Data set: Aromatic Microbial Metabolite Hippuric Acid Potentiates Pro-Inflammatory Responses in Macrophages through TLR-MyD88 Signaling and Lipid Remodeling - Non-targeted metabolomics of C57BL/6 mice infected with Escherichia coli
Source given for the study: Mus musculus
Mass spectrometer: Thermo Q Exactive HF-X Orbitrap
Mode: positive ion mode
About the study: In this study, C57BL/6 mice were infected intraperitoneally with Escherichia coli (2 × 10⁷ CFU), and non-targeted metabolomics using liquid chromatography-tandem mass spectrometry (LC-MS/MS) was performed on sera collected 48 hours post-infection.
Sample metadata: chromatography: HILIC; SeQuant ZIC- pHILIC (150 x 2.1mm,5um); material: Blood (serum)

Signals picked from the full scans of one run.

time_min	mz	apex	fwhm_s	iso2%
8.79	212.0900	9.9e5	17	-
8.79	232.1912	1.4e5	63	-
8.81	183.1020	3.5e5	16	-
8.81	98.0716	1.3e5	143	-
8.81	105.0426	1.3e5	31	-
8.81	178.1077	1.0e5	28	-
8.83	93.0590	7.3e5	9	-
8.83	172.0397	2.1e5	10	-
8.83	104.0794	1.7e5	12	-
8.83	96.0665	1.4e5	9	-
8.83	60.0641	1.1e5	23	-
8.83	163.0393	1.1e5	28	-
8.83	114.0665	1.1e5	8	-
8.85	217.1075	4.2e6	5	-
8.85	91.0545	1.9e6	61	-
8.85	332.1941	3.0e5	11	-
8.87	152.1285	4.0e6	8	-
8.87	88.1123	3.1e5	49	-
8.87	132.0771	1.9e5	15	-
8.89	190.1078	3.1e6	12	-
8.89	86.0603	2.4e6	8	-
8.89	212.0991	1.4e6	7	-
8.89	105.0701	1.5e5	34	-
8.90	212.0907	7.0e5	11	-
8.90	187.1333	1.2e5	34	-
8.90	124.0870	1.1e5	22	-
8.94	130.1594	4.0e6	76	-
8.94	128.9538	3.6e5	5	-
8.96	104.0739	3.2e5	8	-
8.96	365.1059	2.7e5	52	-
8.96	165.0914	1.2e5	68	-
8.96	130.9668	1.1e5	16	-
8.98	86.0603	2.4e6	32	-
8.98	396.9165	4.6e5	79	-
8.98	127.0756	3.9e5	43	-
8.98	318.9390	2.7e5	82	-
8.98	274.9321	2.4e5	45	-
8.98	400.8879	2.1e5	66	-
8.98	212.1126	1.3e5	20	-
8.98	260.1286	1.2e5	11	-
8.98	167.1434	1.0e5	34	-
9.00	195.1232	2.6e6	137	-
9.00	61.0399	2.0e6	36	-
9.02	239.1394	5.0e6	39	-
9.02	217.1075	4.3e6	10	-
9.02	220.9355	1.2e5	26	-
9.02	199.0156	1.1e5	19	-
9.04	172.1335	2.5e6	156	-
9.04	89.0551	6.7e5	3	-
9.04	391.9610	6.0e5	142	-
9.04	261.1213	3.3e5	26	-
9.04	131.1627	3.2e5	83	-
9.04	180.0871	2.1e5	52	-
9.04	474.8941	2.0e5	62	-
9.04	197.1177	1.3e5	131	-
9.04	357.9735	1.2e5	20	-
9.04	393.9581	1.1e5	15	-
9.04	157.0975	1.1e5	25	-
9.06	168.1234	2.1e6	24	-
9.06	156.0520	1.5e5	15	-
9.06	147.1019	1.3e5	27	-
9.06	202.1078	1.1e5	27	-
9.07	152.1285	3.8e6	15	-
9.07	136.0640	2.5e6	3	-
9.07	212.0898	7.7e5	36	-
9.07	382.8773	1.2e5	50	-
9.11	153.0712	3.5e6	5	-
9.11	287.0059	1.8e5	7	-
9.11	395.9202	1.3e5	76	-
9.11	177.1278	1.2e5	35	-
9.11	378.9061	1.1e5	22	-
9.11	155.1181	1.0e5	20	-
9.13	265.0239	4.7e5	9	-
9.13	156.1387	2.4e5	43	-
9.13	126.0917	1.0e5	80	-
9.17	151.0968	3.2e6	11	-
9.17	154.0895	3.0e5	10	-
9.17	154.0586	3.0e5	11	-
9.17	392.2063	2.1e5	10	-
9.17	130.0502	1.8e5	75	-
9.17	251.0208	1.1e5	7	-
9.19	153.0712	4.7e6	7	3
9.19	107.0656	4.4e6	11	-
9.19	156.0788	9.6e5	11	-
9.19	154.0782	8.5e5	11	-
9.19	135.0606	4.7e5	11	-
9.19	232.0519	4.7e5	9	-
9.19	154.0597	3.2e5	10	-
9.19	177.0907	3.1e5	10	-
9.19	198.0385	2.9e5	9	-
9.19	154.0907	2.9e5	10	-
9.19	152.0679	2.3e5	9	-
9.19	245.1500	2.2e5	77	-
9.19	154.0630	1.6e5	8	-
9.19	365.1625	1.5e5	8	-
9.19	60.0564	1.4e5	8	-
9.19	154.0840	1.2e5	5	-
9.19	154.6322	1.1e5	7	-
9.19	251.0004	1.1e5	16	-
9.19	234.1857	1.0e5	54	-
9.21	217.1074	4.4e6	17	-
9.21	176.0565	4.5e5	9	-
9.21	88.0517	4.4e5	9	-
9.21	154.0793	3.2e5	10	-
9.21	154.0857	2.6e5	10	-
9.21	154.0804	2.1e5	8	-
9.21	88.0395	1.2e5	18	-
9.21	106.0623	1.1e5	8	-
9.23	148.0608	3.5e5	34	-
9.23	147.1019	1.1e5	17	-
9.24	59.0607	4.5e6	41	-
9.24	124.0867	1.2e5	16	-
9.26	151.0969	3.3e6	113	-
9.28	124.0971	3.2e6	9	-
9.28	538.1633	1.1e5	125	-
9.30	442.8776	1.3e5	11	-
9.32	159.1576	1.0e6	24	-
9.32	104.0688	2.7e5	26	-
9.32	182.9490	2.6e5	9	-
9.32	264.1598	1.1e5	89	-
9.34	61.0400	1.8e6	5	-
9.34	83.0606	9.0e5	67	-
9.34	58.0654	1.6e5	56	-
9.34	359.9446	1.3e5	9	-
9.36	172.1335	2.4e6	11	-
9.36	74.0966	1.4e6	134	-
9.36	342.9179	2.6e5	11	-
9.36	364.9001	2.4e5	11	-
9.36	264.9407	1.8e5	10	-
9.38	160.9670	1.2e6	8	-
9.38	238.9444	4.7e5	10	-
9.38	260.9263	3.3e5	11	-
9.38	126.9535	3.3e5	14	-
9.38	177.9935	2.7e5	8	-
9.38	308.0915	1.7e5	44	-
9.38	204.9309	1.7e5	16	-
9.38	220.9625	1.3e5	11	-
9.38	290.0729	1.1e5	9	-
9.39	104.0788	1.4e5	28	-
9.43	136.0608	2.1e5	12	-
9.45	185.1851	6.5e5	12	-
9.47	130.1594	2.5e6	17	-
9.47	212.0992	1.0e6	5	-
9.47	348.1890	1.5e5	11	-
9.47	117.1025	1.3e5	59	-
9.47	76.0395	1.2e5	40	-
9.49	217.1075	4.3e6	10	-
9.49	212.1217	1.8e5	18	-
9.49	262.1289	1.3e5	46	-
9.49	104.0794	1.1e5	19	-
9.51	139.0556	3.6e6	3	-
9.51	109.0540	8.5e5	10	-
9.51	78.0400	1.2e5	7	-
9.53	63.0484	1.0e6	10	-
9.53	188.0347	2.4e5	10	-
9.53	106.0502	2.2e5	11	-
9.53	212.1047	2.2e5	26	-
9.53	154.0212	1.6e5	7	-
9.53	120.0700	1.3e5	9	-
9.55	212.0902	7.1e5	33	-
9.55	106.0865	6.0e5	16	-
9.55	86.0644	4.6e5	11	-
9.56	127.0756	3.2e5	10	-
9.56	283.1657	1.1e5	9	-
9.56	113.0349	1.1e5	48	-
9.58	59.0607	4.5e6	31	-
9.58	61.0400	2.0e6	22	-
9.60	212.1025	5.9e5	7	-
9.62	92.0467	1.6e6	18	-
9.62	141.0598	1.8e5	12	-
9.62	182.1908	1.4e5	114	-
9.62	156.0520	1.3e5	32	-
9.62	141.1277	1.1e5	50	-
9.64	138.0523	6.8e5	11	-
9.64	77.0276	3.6e5	12	-
9.64	121.0450	3.0e5	12	-
9.64	176.1034	1.3e5	14	-
9.64	159.0768	1.1e5	8	-
9.66	217.1075	4.3e6	15	-
9.66	86.0603	1.8e6	8	-
9.66	161.0375	4.6e5	10	-
9.66	396.9165	3.6e5	31	-
9.66	236.0019	3.1e5	11	-
9.66	354.9082	1.3e5	33	-
9.66	377.1875	1.2e5	7	-
9.66	257.9837	1.2e5	15	-
9.66	277.0285	1.1e5	10	-
9.66	191.0087	1.1e5	11	-
9.66	258.9204	1.1e5	33	-
9.66	144.0812	1.1e5	17	-
9.68	127.0756	3.8e5	9	-
9.68	183.0196	2.6e5	14	-
9.68	237.9974	1.3e5	11	-
9.68	187.1333	1.1e5	39	-
9.70	138.0585	1.2e5	11	-
9.70	290.9061	1.2e5	27	-
9.70	256.1911	1.0e5	121	-
9.72	164.0673	1.5e5	41	-
9.72	352.9096	1.1e5	34	-
9.73	172.1336	2.6e6	23	-
